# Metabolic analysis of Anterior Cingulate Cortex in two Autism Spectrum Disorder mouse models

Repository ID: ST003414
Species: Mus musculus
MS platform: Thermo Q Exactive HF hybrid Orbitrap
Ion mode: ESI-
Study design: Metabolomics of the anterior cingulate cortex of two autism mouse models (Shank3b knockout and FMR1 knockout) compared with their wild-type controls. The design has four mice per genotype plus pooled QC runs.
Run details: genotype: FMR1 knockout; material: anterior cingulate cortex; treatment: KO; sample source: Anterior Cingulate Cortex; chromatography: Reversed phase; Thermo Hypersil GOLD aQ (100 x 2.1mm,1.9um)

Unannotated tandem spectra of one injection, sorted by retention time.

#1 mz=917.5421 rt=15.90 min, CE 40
283.265 999
302.287 952
78.959 819
917.534 666
225.197 519
65.897 502
66.885 481
312.182 474

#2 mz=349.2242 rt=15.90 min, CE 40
349.226 999
50.354 165
185.827 141
75.027 140
109.157 131

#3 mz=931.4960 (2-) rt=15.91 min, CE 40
931.500 999
290.089 186
302.279 126
1572.875 111
1573.893 71
364.317 39
283.263 39
142.051 38
621.825 37
1266.574 37
162.527 34
196.375 32

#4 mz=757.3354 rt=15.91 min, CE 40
115.921 999
130.945 410
302.283 319
443.214 109
265.104 95
336.878 94

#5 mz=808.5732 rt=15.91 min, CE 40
255.234 999
78.959 693
673.485 333
419.256 277
281.250 256
125.001 223
152.996 199
302.291 180
59.066 125

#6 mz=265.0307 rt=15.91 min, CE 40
133.010 999
265.029 313
221.025 304
96.960 276
131.015 173
249.094 149
129.912 114
64.929 110
114.944 97

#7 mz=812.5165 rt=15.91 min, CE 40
302.299 999
59.014 731
78.959 703
327.231 592
305.246 576
281.251 373
400.907 318
111.102 299

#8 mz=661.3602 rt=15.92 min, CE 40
209.826 999
101.034 853
93.961 831
73.967 782

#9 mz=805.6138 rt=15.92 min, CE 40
78.959 999
94.333 392
144.335 372
143.466 366
58.156 354
75.845 341
155.429 329
140.506 319
115.426 304

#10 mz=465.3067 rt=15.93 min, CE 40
96.960 999
465.306 634
59.014 584
337.183 349
302.301 197
78.959 190
274.130 173

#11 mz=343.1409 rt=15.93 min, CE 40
343.141 999
99.926 500
177.904 470
302.272 223
302.308 219
115.921 217
173.945 169
176.895 158
176.932 151
81.002 142
175.888 125
56.928 112
94.048 105

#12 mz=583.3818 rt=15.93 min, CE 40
302.296 999
184.869 269
364.281 257
132.170 255
170.194 254
108.966 245
165.037 244

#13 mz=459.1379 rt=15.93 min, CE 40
459.138 999
214.916 259
302.278 233
270.924 201
302.312 194
55.895 127
116.020 125
292.943 123

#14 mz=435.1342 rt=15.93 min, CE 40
302.299 999
435.132 462
204.154 270
404.401 227
310.674 224

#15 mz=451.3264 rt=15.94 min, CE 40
451.326 999
323.170 140
360.431 76
337.186 72
129.918 67

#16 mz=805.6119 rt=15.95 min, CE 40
78.959 999
302.284 586
644.507 483
73.067 451
612.588 437
731.558 425

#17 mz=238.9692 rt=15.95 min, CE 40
59.014 999
223.029 731
146.194 121
84.047 118
123.127 117

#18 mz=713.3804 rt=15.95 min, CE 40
713.373 999
199.115 397
86.693 358
61.984 326

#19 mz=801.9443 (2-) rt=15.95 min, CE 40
1544.860 999
1545.866 801
771.933 270
302.278 214
290.090 203
772.433 153
255.234 123
279.446 105
364.391 102
171.190 96
671.239 95
305.929 88
145.914 86

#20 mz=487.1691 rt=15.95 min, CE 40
487.169 999
242.945 145
423.118 122
302.298 116
455.144 115
473.149 101
129.063 92
247.149 74
228.929 74
201.878 65

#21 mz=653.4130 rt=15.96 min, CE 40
409.191 999
302.281 723
653.410 429
428.306 282
216.185 238

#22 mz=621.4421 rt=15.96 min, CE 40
59.014 999
85.104 756
547.836 676
171.199 671
341.404 610
120.930 565

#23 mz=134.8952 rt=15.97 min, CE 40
134.895 999
99.926 56
120.978 14
86.931 7

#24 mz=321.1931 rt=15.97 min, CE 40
321.193 999
303.182 513
76.970 492
302.295 194
150.989 95
287.152 79
305.159 63
94.981 61
172.057 45

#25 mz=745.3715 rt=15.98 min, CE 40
685.345 999
501.090 765
281.249 574
78.959 496
302.276 436
152.996 309
441.126 250
121.145 183
82.947 156
61.055 148

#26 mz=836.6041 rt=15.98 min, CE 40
255.233 999
78.959 531
283.264 419
701.511 392
302.275 356
447.288 301
125.001 207
200.979 194
501.095 189
323.109 176
152.996 169
59.014 165

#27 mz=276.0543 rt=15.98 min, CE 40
131.014 999
130.018 801
276.055 531
145.029 428
144.032 409
129.914 282
243.945 269
98.911 260
80.972 245
74.913 244
129.925 236

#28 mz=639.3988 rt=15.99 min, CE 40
395.176 999
363.149 336
639.398 297
379.144 54
381.161 32
224.972 24
623.369 23
523.045 20

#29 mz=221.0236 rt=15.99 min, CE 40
221.024 999
89.002 108
55.003 24
77.090 24

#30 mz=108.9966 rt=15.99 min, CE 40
76.970 999
94.981 363
108.997 314
90.986 87
60.975 79

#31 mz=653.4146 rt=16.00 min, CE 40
409.190 999
302.309 771
653.417 426
498.840 423
381.165 415
412.506 412
423.425 401
268.070 390
193.876 360
67.892 343
275.843 325

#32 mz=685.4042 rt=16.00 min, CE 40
381.160 999
625.383 497
363.150 322
365.128 79
441.127 56
210.957 46
423.116 44
381.104 35
381.219 31
347.115 26

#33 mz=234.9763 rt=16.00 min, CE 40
59.014 999
207.953 48
234.976 39
148.940 35

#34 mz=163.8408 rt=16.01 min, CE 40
163.841 999
144.033 373
65.051 83

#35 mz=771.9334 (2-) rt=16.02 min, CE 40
835.288 999
771.933 600
438.143 562
308.297 491
290.089 463
142.051 304
836.286 282
281.249 277
438.647 267
113.025 250
997.334 247
308.099 226
161.046 174
116.929 168
283.265 160
126.056 159
255.233 143
202.073 140
154.051 136
256.238 130
171.166 124
719.539 122
302.304 116
265.252 116
120.618 115
429.439 109
282.253 100
469.792 100

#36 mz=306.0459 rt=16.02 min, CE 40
288.036 999
174.025 749
175.021 599
306.043 356

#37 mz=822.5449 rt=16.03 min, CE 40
255.233 999
748.583 930
822.542 846
256.237 744
96.960 609
257.239 511
283.265 456
78.959 426
59.014 421
284.268 394
85.096 170
196.050 158
103.104 155
216.983 152

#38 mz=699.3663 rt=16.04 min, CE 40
699.363 999
302.304 275
455.143 262
395.176 241
423.118 216
639.394 164
396.306 100
363.149 95

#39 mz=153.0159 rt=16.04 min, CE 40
133.010 999
153.016 177
78.959 50
134.010 42

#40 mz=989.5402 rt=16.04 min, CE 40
501.094 999
745.311 336
727.302 236
302.304 89
253.930 78
421.666 75
449.135 71
503.659 71
304.897 68
143.910 67
101.875 62

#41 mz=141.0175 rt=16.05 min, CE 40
59.014 999
63.974 168
53.946 149

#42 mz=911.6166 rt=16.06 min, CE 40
302.284 999
607.369 360
302.319 305
851.585 294
128.837 272
183.999 215

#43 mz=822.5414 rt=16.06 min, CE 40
255.235 999
822.533 596
256.237 578
96.961 490
748.573 490
283.265 355
78.959 328
284.269 303
59.014 249
257.242 195
120.841 178
310.290 155

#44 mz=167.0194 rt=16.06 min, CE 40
147.025 999
134.993 274
153.003 194

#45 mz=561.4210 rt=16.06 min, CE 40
561.421 999
133.879 131
538.870 119
80.041 115

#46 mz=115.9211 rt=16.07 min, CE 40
115.921 999
99.926 383
100.926 12

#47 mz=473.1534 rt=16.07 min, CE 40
473.152 999
302.292 328
228.930 186
423.116 168
455.141 122
270.924 116
425.092 72
320.959 71
79.113 54
454.185 54
59.035 50
138.145 46
66.984 45

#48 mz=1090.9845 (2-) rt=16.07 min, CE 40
1090.986 999
290.089 446
1891.877 93
1892.893 84
346.010 80
1109.653 70
1890.845 69
797.763 66
211.855 57
314.117 55
311.309 55
241.654 55
271.458 52
199.569 50

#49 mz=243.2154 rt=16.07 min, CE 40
243.216 999
142.925 375
227.184 123
141.929 96
199.851 76
207.082 68
95.916 63
73.076 59

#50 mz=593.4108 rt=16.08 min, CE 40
50.976 999
163.855 985
361.359 984
225.980 965
488.490 958
299.818 937
331.988 930
85.957 864

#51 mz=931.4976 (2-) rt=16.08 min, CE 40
931.497 999
290.089 273
1572.908 150
1573.906 115
1574.895 84
154.051 53
581.192 46
142.052 34
821.666 33
232.991 32
493.747 29
456.103 27
147.315 26
